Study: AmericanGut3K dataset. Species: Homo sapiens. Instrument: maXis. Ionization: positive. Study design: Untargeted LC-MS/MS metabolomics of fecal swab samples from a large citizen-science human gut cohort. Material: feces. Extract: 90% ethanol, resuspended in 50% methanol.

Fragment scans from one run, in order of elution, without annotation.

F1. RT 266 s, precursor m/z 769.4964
# Mass|Abund
79.055|9
157.097|8
177.109|9
199.143|10
203.104|8
223.148|7
229.131|7
237.136|8
301.153|11
325.205|7
419.252|7
509.278|8
611.281|8
691.715|7
694.402|7
766.450|8
767.405|7
769.493|100

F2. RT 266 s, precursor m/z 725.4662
# Mass|Abund
87.043|8
133.084|8
162.117|6
288.183|6
315.198|6
321.128|6
343.185|7
360.685|7
372.237|8
508.309|6
524.267|6
598.246|9
598.308|7
624.184|6
653.307|7
664.152|6
723.936|11
725.464|100

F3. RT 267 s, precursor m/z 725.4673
# Mass|Abund
89.059|22
93.069|16
127.074|11
133.084|11
135.082|13
139.115|10
164.107|10
204.094|13
302.166|11
376.030|11
437.240|10
474.172|12
475.174|16
598.260|15
722.355|10
723.335|14
723.430|12
725.469|100

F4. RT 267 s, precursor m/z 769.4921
# Mass|Abund
81.033|19
83.048|18
89.058|24
93.071|11
123.079|16
124.076|11
133.086|23
149.097|14
169.062|12
183.115|13
229.153|12
269.832|11
332.173|12
591.316|12
742.311|11
765.459|14
767.977|17
769.496|100

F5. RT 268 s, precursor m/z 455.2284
# Mass|Abund
86.102|9
89.064|9
112.071|8
121.102|14
143.085|11
159.116|9
187.139|9
328.673|9
333.197|10
335.309|12
419.277|9
420.067|10
432.172|13
433.156|9
452.318|10
453.244|21
453.324|8
455.225|100

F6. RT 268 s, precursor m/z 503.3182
# Mass|Abund
89.059|13
101.074|8
111.078|16
115.073|8
117.089|10
126.040|7
177.105|9
230.160|6
311.201|7
325.801|7
367.210|8
417.144|6
442.085|8
471.753|8
477.163|8
481.269|7
501.318|11
503.318|100

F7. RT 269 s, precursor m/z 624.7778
# Mass|Abund
343.165|15
528.149|5
540.002|7
591.315|9
622.029|100
623.033|17

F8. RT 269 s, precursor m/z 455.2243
# Mass|Abund
98.983|9
155.143|15
181.122|8
215.174|9
223.132|9
335.178|10
380.212|9
389.128|9
392.220|8
395.201|17
421.884|10
432.194|10
437.229|9
452.320|17
453.186|12
453.234|27
453.339|9
455.226|100

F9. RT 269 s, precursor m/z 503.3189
# Mass|Abund
89.056|15
117.090|9
133.065|11
133.082|9
158.119|8
167.123|8
177.114|10
210.120|14
225.102|10
241.035|8
247.169|8
299.140|8
309.208|8
326.206|8
367.214|10
500.243|9
501.366|13
503.322|100

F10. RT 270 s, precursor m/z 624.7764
# Mass|Abund
343.165|13
528.147|5
540.005|7
591.320|10
592.321|5
622.029|100
623.030|16

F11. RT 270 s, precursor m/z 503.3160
# Mass|Abund
89.058|18
97.101|5
103.077|7
133.085|16
135.125|7
145.089|6
169.107|7
181.000|6
221.124|6
239.150|7
250.169|8
299.132|5
309.193|8
397.195|9
403.996|6
426.226|7
483.332|6
503.317|100

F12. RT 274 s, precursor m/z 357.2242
# Mass|Abund
101.044|1
117.068|1
123.075|1
126.064|1
155.069|1
177.132|1
184.105|1
185.033|1
215.126|1
244.200|1
257.133|1
277.208|1
283.066|1
289.918|1
319.232|1
337.767|1
355.191|2
357.225|100

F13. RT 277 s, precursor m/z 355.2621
# Mass|Abund
109.085|12
115.052|14
116.013|12
121.067|13
123.119|13
147.111|14
155.068|30
162.114|14
215.168|12
267.097|13
269.969|12
273.180|14
295.186|13
301.221|12
337.194|13
351.157|13
353.184|31
355.264|100

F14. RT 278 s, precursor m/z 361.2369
# Mass|Abund
131.083|16
135.120|14
145.104|20
147.113|21
161.133|19
173.130|31
187.147|31
227.178|25
257.189|15
269.190|16
279.205|22
297.221|39
315.229|79
325.217|26
343.227|100
344.236|30
359.219|89
361.237|65

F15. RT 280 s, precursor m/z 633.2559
# Mass|Abund
133.083|18
221.143|16
225.095|11
271.145|17
277.098|11
284.118|15
286.129|11
299.138|59
327.139|39
427.140|15
429.167|14
430.168|11
448.238|11
572.256|11
626.353|14
626.605|12
626.938|11
633.256|100

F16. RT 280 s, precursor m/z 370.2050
# Mass|Abund
111.081|13
121.063|8
133.101|13
147.113|11
158.081|12
187.017|8
188.071|8
189.163|15
190.165|8
201.164|11
204.173|8
249.181|8
284.946|9
310.182|16
324.191|9
325.194|11
358.101|8
370.206|100

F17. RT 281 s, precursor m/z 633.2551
# Mass|Abund
89.060|30
95.085|29
118.096|30
133.083|24
133.101|20
166.076|17
171.114|31
203.077|18
255.101|29
257.129|20
294.145|16
299.135|25
300.138|22
301.149|21
302.155|17
306.271|27
327.132|29
633.261|100

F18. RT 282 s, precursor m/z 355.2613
# Mass|Abund
81.070|73
83.087|49
105.072|40
107.085|81
117.067|52
145.099|75
147.111|65
159.113|70
161.130|44
163.112|42
177.168|42
187.149|64
199.097|51
213.165|100
253.192|42
255.217|42
271.151|40
318.247|48

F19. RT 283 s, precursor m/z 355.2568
# Mass|Abund
95.084|79
97.104|100
115.057|65
118.091|56
133.098|87
145.100|65
156.077|56
159.082|46
161.131|60
185.057|54
189.128|46
233.144|47
265.268|56
301.206|51
317.215|47
337.248|50
353.178|74
353.207|87

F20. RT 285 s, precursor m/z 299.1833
# Mass|Abund
95.085|6
96.082|7
97.065|6
117.066|6
123.113|6
135.122|10
166.085|5
180.151|11
214.140|8
223.178|9
239.165|8
250.127|5
261.224|7
267.115|7
270.140|8
279.233|9
297.033|6
299.186|100

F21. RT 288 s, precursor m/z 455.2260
# Mass|Abund
119.083|10
121.100|14
159.126|11
173.019|10
175.147|14
193.152|9
200.156|8
202.166|9
269.137|8
336.195|8
381.259|8
393.226|9
395.206|34
438.469|9
452.313|8
453.180|11
453.243|58
455.223|100

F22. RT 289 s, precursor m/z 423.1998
# Mass|Abund
87.046|18
134.076|12
145.102|10
175.092|12
187.116|11
263.081|27
281.093|15
287.061|15
309.079|18
332.172|17
365.194|22
376.160|12
389.281|12
405.192|100
405.275|13
406.199|43
421.180|12
423.199|26

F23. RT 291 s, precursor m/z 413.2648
# Mass|Abund
110.109|3
133.101|4
150.097|3
172.137|3
173.149|3
174.079|3
217.165|4
225.128|3
227.083|5
235.085|3
253.198|3
311.273|3
317.125|3
382.196|4
397.303|4
411.200|6
411.262|6
413.268|100

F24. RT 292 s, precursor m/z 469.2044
# Mass|Abund
131.084|7
141.164|5
145.051|5
145.101|5
147.116|25
148.119|5
171.138|5
227.141|7
287.162|7
347.185|11
349.164|6
407.204|18
409.186|13
467.226|100
469.207|82

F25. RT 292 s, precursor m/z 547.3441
# Mass|Abund
85.065|5
102.069|3
117.069|3
118.088|3
133.097|6
149.096|3
161.139|4
187.146|4
267.133|5
291.197|3
369.205|4
429.239|3
431.171|3
431.270|5
469.240|5
526.455|3
545.295|3
547.345|100

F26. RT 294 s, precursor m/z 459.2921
# Mass|Abund
103.077|3
147.116|8
159.114|3
187.146|3
205.157|6
240.980|4
265.177|5
277.009|4
355.123|6
373.138|5
385.227|9
391.143|10
396.150|3
409.165|5
414.165|19
432.172|4
433.180|3
459.291|100

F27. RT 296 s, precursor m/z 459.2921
# Mass|Abund
89.061|2
109.099|2
119.082|2
147.120|2
159.119|2
222.975|3
258.993|4
277.004|2
337.114|9
355.124|7
373.133|6
391.147|18
392.147|4
409.159|5
414.169|10
415.164|3
437.178|2
459.291|100

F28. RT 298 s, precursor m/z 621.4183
# Mass|Abund
227.926|10
245.936|15
247.931|9
269.938|13
274.930|10
287.947|15
289.943|12
290.928|9
291.936|9
331.953|14
393.969|19
413.976|18
455.985|11
475.997|20
477.989|14
540.006|49
558.022|14
621.418|100

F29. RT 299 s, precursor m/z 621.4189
# Mass|Abund
227.925|9
245.937|14
246.921|7
247.932|10
248.913|7
269.937|10
287.945|7
289.944|11
331.950|11
351.958|9
393.969|11
413.978|7
415.970|9
475.995|12
477.988|13
540.005|25
558.015|15
621.418|100

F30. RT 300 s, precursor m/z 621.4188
# Mass|Abund
245.936|11
267.941|10
269.938|13
274.931|9
287.944|10
289.941|11
309.953|8
311.947|9
321.152|9
331.950|12
393.971|17
413.975|14
455.985|11
475.997|15
477.985|18
540.005|37
558.018|12
621.420|100

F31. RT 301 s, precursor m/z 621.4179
# Mass|Abund
227.924|15
243.941|11
245.935|19
246.922|14
247.932|12
267.941|18
287.946|13
290.925|11
331.953|12
393.971|17
413.975|23
415.968|12
455.990|11
475.996|17
477.988|12
540.008|47
558.017|18
621.419|100

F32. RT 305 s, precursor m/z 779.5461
# Mass|Abund
145.101|4
147.117|9
199.148|6
307.243|6
309.256|7
325.251|44
326.256|8
335.238|5
353.247|19
354.252|5
355.261|10
371.258|100
372.261|26
373.273|15
389.268|91
390.272|20
391.284|24
392.286|6

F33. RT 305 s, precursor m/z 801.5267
# Mass|Abund
411.250|100
412.254|25
413.263|11
799.514|5

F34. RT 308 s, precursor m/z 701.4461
# Mass|Abund
147.117|7
157.100|5
325.255|16
326.253|4
335.235|19
353.247|33
354.248|10
355.255|4
371.258|54
372.262|20
373.268|4
389.267|100
390.275|23
406.290|7
411.253|4

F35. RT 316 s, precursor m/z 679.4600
# Mass|Abund
89.060|3
133.084|4
145.098|3
151.082|2
177.111|2
221.138|2
324.205|2
330.207|2
335.168|3
357.142|2
387.216|2
557.313|3
559.271|2
647.333|2
659.478|2
676.368|2
677.441|2
679.461|100

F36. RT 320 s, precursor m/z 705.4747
# Mass|Abund
89.060|6
147.114|4
161.132|4
243.210|5
247.165|7
261.181|4
339.265|9
355.260|17
356.263|7
357.278|100
358.283|26
359.286|4
373.275|18
374.275|5
375.290|11
376.290|5

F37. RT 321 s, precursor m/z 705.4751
# Mass|Abund
89.058|7
133.087|6
145.102|6
185.134|5
195.133|4
201.162|5
247.166|6
261.184|5
337.251|19
338.252|6
339.269|5
355.263|80
356.269|25
357.279|100
358.284|17
373.272|68
374.275|18
375.284|11

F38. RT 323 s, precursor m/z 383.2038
# Mass|Abund
117.068|4
123.080|3
133.084|4
147.112|3
174.060|3
175.131|4
178.072|3
178.109|3
201.171|4
204.135|5
205.169|4
207.095|5
221.142|4
240.138|4
263.171|4
305.249|4
323.184|12
383.202|100

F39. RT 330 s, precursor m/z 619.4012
# Mass|Abund
89.058|22
133.085|30
147.102|14
227.925|10
245.936|12
246.922|12
269.936|16
287.948|10
289.941|11
349.964|12
393.973|19
413.975|13
455.986|13
475.993|14
477.987|24
540.006|42
558.017|16
619.404|100

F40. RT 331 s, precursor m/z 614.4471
# Mass|Abund
87.042|26
89.058|89
103.074|48
117.090|25
129.089|26
133.084|74
134.089|21
147.099|53
177.111|73
178.117|19
191.130|28
206.130|19
221.136|18
249.164|20
250.155|16
365.253|17
481.339|16
614.449|100

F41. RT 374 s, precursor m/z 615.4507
# Mass|Abund
87.043|5
89.059|23
133.085|28
165.090|4
177.111|16
199.124|6
221.138|9
227.200|100
228.203|16
243.151|5
291.231|5
597.420|19
598.426|6
606.379|4
612.417|4
615.451|20

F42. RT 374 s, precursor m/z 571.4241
# Mass|Abund
89.059|13
133.085|15
177.111|9
221.139|5
227.200|100
228.203|17
553.394|14
554.397|6
571.423|10

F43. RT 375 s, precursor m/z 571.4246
# Mass|Abund
89.059|13
121.064|4
133.085|14
177.111|9
221.138|5
227.200|100
228.203|15
553.394|16
554.401|5
571.425|10

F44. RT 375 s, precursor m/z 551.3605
# Mass|Abund
89.059|18
133.085|23
177.112|15
221.138|5
227.200|100
228.204|11
548.850|4

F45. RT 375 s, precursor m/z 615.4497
# Mass|Abund
89.059|20
121.064|5
133.085|23
177.111|15
221.138|4
227.200|100
228.203|15
291.229|4
597.420|14
598.424|4
612.415|4
615.451|14

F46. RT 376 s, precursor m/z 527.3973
# Mass|Abund
89.059|12
121.065|4
133.085|15
177.111|11
227.199|100
228.204|15
509.368|16
510.369|4
527.398|5

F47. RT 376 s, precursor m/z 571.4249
# Mass|Abund
89.059|14
121.064|5
133.085|16
177.112|10
227.199|100
228.203|13
553.396|13
554.396|5
571.423|7

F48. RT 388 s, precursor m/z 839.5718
# Mass|Abund
87.042|1
89.058|2
103.074|1
133.085|3
134.089|1
147.102|1
177.110|2
221.139|1
818.597|1
835.620|9
836.623|5
837.058|1
837.560|3
838.059|1
839.571|100

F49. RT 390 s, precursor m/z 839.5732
# Mass|Abund
89.059|3
90.063|1
133.085|3
134.088|1
147.100|1
177.111|1
191.126|1
221.139|1
818.596|1
835.618|7
836.622|5
837.555|1
837.626|1
839.572|100

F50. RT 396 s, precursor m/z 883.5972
# Mass|Abund
89.059|2
133.084|2
134.089|1
879.646|7
880.650|5
881.094|1
881.585|1
881.651|1
883.598|100

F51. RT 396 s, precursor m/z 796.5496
# Mass|Abund
89.058|3
133.085|3
177.110|1
792.597|4
793.600|1
796.549|100

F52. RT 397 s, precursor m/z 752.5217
# Mass|Abund
89.059|2
133.085|2
177.110|1
749.575|1
752.523|100

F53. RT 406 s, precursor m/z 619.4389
# Mass|Abund
89.059|2
103.074|1
133.085|2
147.100|1
177.112|1
191.126|1
540.006|1
616.491|2
617.496|1
619.441|100

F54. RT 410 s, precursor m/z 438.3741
# Mass|Abund
85.101|4
89.058|22
133.085|33
177.110|11
195.122|7
239.148|87
240.151|12
421.351|100
422.355|18
423.359|4
438.376|14

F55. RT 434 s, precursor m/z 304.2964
# Mass|Abund
81.041|5
138.064|8
199.119|9
205.205|8
216.972|9
221.156|6
235.180|8
262.909|5
282.064|7
284.809|6
304.298|100

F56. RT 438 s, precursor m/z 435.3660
# Mass|Abund
89.059|82
95.087|40
98.984|67
116.991|27
119.086|34
133.083|51
135.115|27
137.133|38
164.091|29
236.241|35
317.244|53
377.217|25
377.273|100
378.269|27
423.801|31
433.249|38
433.287|56
435.370|99

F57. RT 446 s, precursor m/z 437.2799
# Mass|Abund
98.981|100
107.068|18
113.128|13
116.993|13
117.987|13
121.064|13
121.102|13
133.071|12
133.104|11
159.135|13
161.130|21
186.996|14
198.991|13
235.241|17
282.193|15
319.299|18
377.265|47
435.206|15

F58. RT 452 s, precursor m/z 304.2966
# Mass|Abund
80.049|14
95.083|6
117.112|10
168.094|7
302.313|6
304.299|100

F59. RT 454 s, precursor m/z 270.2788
# Mass|Abund
85.100|6
88.077|3
148.085|3
252.154|3
270.281|100

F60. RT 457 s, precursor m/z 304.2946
# Mass|Abund
80.049|100
107.073|38
127.075|32
162.910|41
180.097|66
262.949|51
